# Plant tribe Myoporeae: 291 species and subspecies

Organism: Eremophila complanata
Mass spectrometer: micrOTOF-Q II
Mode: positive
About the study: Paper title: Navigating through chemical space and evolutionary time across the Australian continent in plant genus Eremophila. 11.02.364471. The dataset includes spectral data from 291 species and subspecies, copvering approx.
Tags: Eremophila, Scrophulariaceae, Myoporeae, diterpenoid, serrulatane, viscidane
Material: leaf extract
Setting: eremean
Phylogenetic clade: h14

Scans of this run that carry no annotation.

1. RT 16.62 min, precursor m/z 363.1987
69.071|373, 111.113|115
123.073|53, 147.081|76
163.081|55, 175.076|83
176.074|65, 191.073|72
193.086|999, 194.084|153
205.081|117, 208.102|68
219.071|98, 303.195|121

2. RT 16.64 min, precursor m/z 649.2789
227.183|544, 346.082|514
519.180|603, 631.288|999
647.316|544

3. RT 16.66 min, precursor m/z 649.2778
372.101|740, 631.274|999

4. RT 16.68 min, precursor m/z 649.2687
183.084|427, 315.183|418
521.294|538, 522.280|504
631.272|973, 631.330|999
632.323|504, 636.956|427

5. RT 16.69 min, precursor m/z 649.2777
371.119|999, 486.962|783
503.215|877, 632.278|796

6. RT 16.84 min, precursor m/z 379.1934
189.057|88, 203.070|924
204.076|203, 205.093|85
217.091|107, 221.081|999
222.084|115, 231.103|88
235.098|116, 245.157|91
259.150|96, 315.195|563
316.199|168, 361.200|517

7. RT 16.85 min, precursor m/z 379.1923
163.039|156, 189.046|134
203.070|999, 204.070|153
205.083|140, 217.086|181
221.081|892, 222.083|155
231.099|150, 235.095|160
259.128|151, 315.192|542
316.196|232, 361.203|405

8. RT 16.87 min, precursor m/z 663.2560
473.136|205, 645.269|999
646.270|422, 646.347|258

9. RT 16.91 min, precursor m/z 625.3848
179.179|271, 197.183|197
367.155|543, 437.231|317
455.242|610, 477.284|223
479.277|357, 495.274|999
496.277|399, 497.291|318
589.388|584, 590.385|353
607.393|869, 608.391|456

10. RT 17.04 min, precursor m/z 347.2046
105.070|79, 107.086|102
121.110|77, 137.059|430
151.075|999, 152.079|164
163.151|67, 177.094|105
189.139|60, 191.105|200
203.105|61, 205.120|195
217.124|222, 229.118|61

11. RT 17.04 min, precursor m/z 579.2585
95.085|82, 109.103|83
123.117|131, 131.088|101
135.113|91, 163.153|85
177.161|172, 243.213|202
244.210|129, 261.222|999
262.223|178, 335.255|220
353.267|822, 354.268|336

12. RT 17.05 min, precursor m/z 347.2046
81.068|71, 93.066|75
97.104|60, 105.069|85
123.116|57, 133.064|67
137.061|398, 151.074|999
163.146|93, 171.088|57
177.089|121, 191.104|253
205.126|239, 217.125|120
